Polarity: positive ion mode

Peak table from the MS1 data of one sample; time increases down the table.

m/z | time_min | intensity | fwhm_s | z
158.010 | 5.72 | 2.4e1 | 8 | -
102.014 | 5.75 | 1.1e1 | 7 | -
771.230 | 5.76 | 3.9e1 | 5 | -
236.172 | 5.76 | 9.1e0 | 4 | -
213.153 | 5.77 | 3.9e1 | 3 | -
114.972 | 5.77 | 1.6e1 | 12 | -
291.201 | 5.78 | 2.4e1 | 6 | -
309.219 | 5.78 | 1.9e1 | 8 | -
273.193 | 5.78 | 1.7e1 | 3 | -
112.019 | 5.78 | 2.8e1 | 41 | -
159.973 | 5.78 | 1.4e1 | 4 | -
115.969 | 5.79 | 1.6e1 | 8 | -
145.931 | 5.82 | 1.1e1 | 6 | -
186.964 | 5.83 | 3.7e1 | 7 | -
219.107 | 5.84 | 1.6e1 | 3 | -
557.178 | 5.84 | 4.6e1 | 3 | -
897.119 | 5.84 | 2.9e1 | 3 | -
171.998 | 5.84 | 1.3e1 | 5 | -
867.116 | 5.85 | 2.9e1 | 3 | -
145.937 | 5.85 | 1.1e1 | 5 | -
141.964 | 5.86 | 4.2e1 | 16 | 1
110.021 | 5.86 | 2.1e1 | 9 | -
154.996 | 5.87 | 1.7e1 | 7 | -
775.213 | 5.88 | 2.2e1 | 4 | -
111.992 | 5.88 | 1.2e1 | 4 | -
890.067 | 5.88 | 1.0e1 | 7 | -
130.012 | 5.88 | 1.0e1 | 3 | -
139.041 | 5.90 | 3.4e1 | 3 | -
171.158 | 5.90 | 1.2e1 | 5 | -
237.961 | 5.91 | 3.1e1 | 3 | -
890.837 | 5.91 | 1.2e1 | 11 | -
112.961 | 5.92 | 1.4e1 | 17 | -
358.141 | 5.93 | 2.5e1 | 4 | -
111.988 | 5.95 | 2.3e1 | 10 | -
1462.105 | 5.95 | 2.8e1 | 4 | -
745.211 | 5.97 | 1.9e1 | 3 | -
114.973 | 5.98 | 1.0e1 | 5 | -
113.970 | 5.99 | 5.3e1 | 5 | -
155.003 | 5.99 | 1.3e1 | 3 | -
186.965 | 6.00 | 3.9e1 | 7 | -
112.019 | 6.00 | 2.5e1 | 8 | -
145.935 | 6.00 | 1.7e1 | 15 | -
110.023 | 6.00 | 1.5e1 | 5 | -
211.142 | 6.00 | 1.3e1 | 3 | -
890.329 | 6.00 | 9.1e0 | 3 | -
128.958 | 6.02 | 5.4e1 | 7 | -
130.012 | 6.03 | 1.4e1 | 7 | -
182.980 | 6.04 | 1.3e1 | 5 | -
128.956 | 6.05 | 4.9e1 | 7 | -
699.203 | 6.05 | 4.9e1 | 4 | -
114.974 | 6.06 | 1.6e1 | 4 | -
890.583 | 6.06 | 1.3e1 | 10 | -
775.216 | 6.06 | 3.5e1 | 3 | -
171.997 | 6.06 | 1.6e1 | 18 | -
660.214 | 6.07 | 1.2e1 | 5 | -
156.970 | 6.08 | 1.3e1 | 5 | -
111.989 | 6.09 | 2.0e1 | 9 | -
689.219 | 6.12 | 3.0e1 | 3 | -
110.019 | 6.12 | 2.2e1 | 8 | -
169.980 | 6.12 | 1.5e1 | 5 | -
159.970 | 6.13 | 1.3e1 | 5 | -
112.963 | 6.14 | 1.5e1 | 9 | -
141.965 | 6.17 | 4.1e1 | 21 | -
149.959 | 6.17 | 9.5e0 | 8 | -
139.993 | 6.18 | 1.2e1 | 7 | -
158.007 | 6.20 | 3.0e1 | 20 | -
111.985 | 6.21 | 2.1e1 | 13 | -
102.016 | 6.21 | 1.3e1 | 6 | -
557.176 | 6.22 | 1.4e1 | 3 | -
115.965 | 6.23 | 2.0e1 | 7 | -
130.011 | 6.23 | 1.5e1 | 12 | -
100.510 | 6.23 | 1.4e1 | 6 | -
114.972 | 6.23 | 1.1e1 | 8 | -
159.970 | 6.24 | 1.8e1 | 5 | -
102.020 | 6.25 | 1.5e1 | 4 | -
145.932 | 6.26 | 1.6e1 | 7 | -
316.166 | 6.26 | 1.1e1 | 3 | -
186.962 | 6.27 | 4.8e1 | 25 | -
689.211 | 6.28 | 2.5e1 | 5 | -
154.991 | 6.30 | 1.9e1 | 11 | -
145.938 | 6.33 | 1.9e1 | 4 | -
128.953 | 6.34 | 5.0e1 | 6 | -
481.323 | 6.34 | 3.1e1 | 4 | -
111.519 | 6.34 | 1.1e1 | 4 | -
114.977 | 6.37 | 1.6e1 | 6 | -
171.995 | 6.37 | 1.5e1 | 6 | -
102.015 | 6.38 | 1.9e1 | 5 | -
139.988 | 6.38 | 1.5e1 | 4 | -
303.886 | 6.39 | 1.0e1 | 6 | -
177.064 | 6.39 | 9.9e0 | 5 | -
874.188 | 6.40 | 2.1e1 | 3 | -
832.158 | 6.41 | 1.7e1 | 4 | -
117.957 | 6.41 | 1.2e1 | 5 | -
547.302 | 6.43 | 2.4e1 | 4 | -
112.017 | 6.44 | 2.7e1 | 7 | -
156.973 | 6.45 | 1.2e1 | 6 | -
114.971 | 6.46 | 1.2e1 | 7 | -
729.220 | 6.47 | 2.8e1 | 4 | -
141.966 | 6.48 | 3.4e1 | 4 | -
154.993 | 6.48 | 1.7e1 | 5 | -
269.146 | 6.48 | 1.3e1 | 2 | -
111.986 | 6.51 | 2.9e1 | 31 | -
169.986 | 6.51 | 2.0e1 | 12 | -
102.018 | 6.52 | 1.6e1 | 9 | -
117.939 | 6.53 | 1.3e1 | 2 | -
131.973 | 6.54 | 9.1e0 | 4 | -
171.997 | 6.55 | 1.6e1 | 8 | -
117.961 | 6.55 | 9.3e0 | 4 | -
156.969 | 6.56 | 1.6e1 | 7 | -
145.934 | 6.56 | 1.6e1 | 3 | -
186.959 | 6.57 | 4.1e1 | 4 | -
143.967 | 6.60 | 1.3e1 | 4 | -
141.962 | 6.60 | 3.6e1 | 12 | -
158.008 | 6.60 | 2.6e1 | 13 | -
139.990 | 6.60 | 1.3e1 | 17 | -
130.011 | 6.61 | 1.5e1 | 8 | -
801.289 | 6.61 | 1.1e1 | 3 | -
159.968 | 6.62 | 1.7e1 | 13 | -
100.511 | 6.63 | 1.4e1 | 17 | -
186.962 | 6.64 | 5.1e1 | 13 | -
549.310 | 6.64 | 2.5e1 | 4 | -
112.017 | 6.66 | 3.1e1 | 9 | -
114.972 | 6.69 | 1.0e1 | 4 | -
100.510 | 6.70 | 1.6e1 | 7 | -
172.002 | 6.70 | 1.4e1 | 3 | -
130.014 | 6.70 | 1.4e1 | 11 | -
156.974 | 6.71 | 1.7e1 | 11 | -
258.893 | 6.71 | 9.1e0 | 10 | -
115.969 | 6.72 | 1.7e1 | 8 | -
209.122 | 6.72 | 1.6e1 | 3 | -
236.950 | 6.77 | 1.0e1 | 6 | -
130.013 | 6.81 | 1.7e1 | 6 | -
143.964 | 6.81 | 1.3e1 | 7 | -
258.897 | 6.81 | 1.2e1 | 3 | -
186.959 | 6.82 | 3.9e1 | 3 | -
100.512 | 6.82 | 1.1e1 | 6 | -
114.973 | 6.84 | 1.4e1 | 10 | -
145.930 | 6.84 | 1.3e1 | 7 | -
110.020 | 6.85 | 2.7e1 | 53 | -
156.973 | 6.86 | 1.4e1 | 6 | -
117.939 | 6.86 | 1.1e1 | 10 | -
154.999 | 6.87 | 1.4e1 | 4 | -
186.963 | 6.88 | 4.3e1 | 3 | -
111.986 | 6.89 | 2.4e1 | 13 | -
172.000 | 6.89 | 1.6e1 | 5 | -
111.521 | 6.89 | 1.4e1 | 6 | -
184.988 | 6.91 | 1.5e1 | 4 | -
139.992 | 6.92 | 1.8e1 | 4 | -
130.015 | 6.94 | 1.6e1 | 13 | -
141.964 | 6.96 | 3.7e1 | 14 | -
145.934 | 6.96 | 1.4e1 | 6 | -
115.969 | 6.98 | 1.7e1 | 14 | -
156.968 | 6.98 | 1.0e1 | 6 | -
236.951 | 6.99 | 1.2e1 | 3 | -
100.512 | 6.99 | 1.6e1 | 8 | -
130.010 | 7.00 | 1.3e1 | 6 | -
143.965 | 7.00 | 1.0e1 | 5 | -
599.312 | 7.01 | 3.8e1 | 4 | -
291.199 | 7.01 | 2.1e1 | 2 | -
557.175 | 7.03 | 1.5e1 | 6 | -
497.156 | 7.04 | 5.5e1 | 3 | -
186.963 | 7.05 | 5.0e1 | 10 | -
169.982 | 7.05 | 1.7e1 | 7 | -
333.093 | 7.06 | 1.2e1 | 2 | -
158.007 | 7.08 | 3.3e1 | 19 | -
117.936 | 7.08 | 1.2e1 | 3 | -
159.970 | 7.10 | 1.7e1 | 24 | -
188.052 | 7.10 | 1.0e1 | 3 | -
111.987 | 7.13 | 2.7e1 | 13 | -
141.966 | 7.14 | 4.1e1 | 4 | -
111.519 | 7.14 | 9.1e0 | 4 | -
843.239 | 7.15 | 4.2e1 | 4 | -
838.290 | 7.15 | 3.3e1 | 3 | -
844.257 | 7.15 | 1.7e1 | 4 | -
374.292 | 7.16 | 3.8e1 | 5 | -
352.231 | 7.16 | 3.7e1 | 4 | -
360.284 | 7.16 | 3.5e1 | 4 | -
149.136 | 7.17 | 4.9e1 | 4 | -
681.424 | 7.17 | 2.6e1 | 3 | -
159.123 | 7.17 | 2.2e1 | 3 | -
346.266 | 7.17 | 1.9e1 | 4 | -
171.106 | 7.17 | 1.4e1 | 3 | -
102.018 | 7.17 | 1.1e1 | 2 | -
307.093 | 7.18 | 3.9e1 | 2 | -
360.276 | 7.18 | 3.5e1 | 3 | -
235.173 | 7.18 | 2.6e1 | 3 | -
133.101 | 7.18 | 2.0e1 | 3 | -
107.089 | 7.18 | 1.1e1 | 4 | -
291.201 | 7.19 | 1.7e1 | 5 | -
135.121 | 7.19 | 1.3e1 | 5 | -
362.142 | 7.19 | 1.1e1 | 3 | -
110.022 | 7.21 | 1.9e1 | 6 | -
115.967 | 7.22 | 1.6e1 | 7 | -
297.232 | 7.23 | 1.8e1 | 5 | -
112.958 | 7.23 | 1.6e1 | 5 | -
315.240 | 7.23 | 1.3e1 | 3 | -
141.964 | 7.24 | 3.6e1 | 10 | -
156.970 | 7.24 | 1.1e1 | 9 | -
675.242 | 7.25 | 1.6e1 | 2 | -
102.013 | 7.25 | 1.2e1 | 4 | -
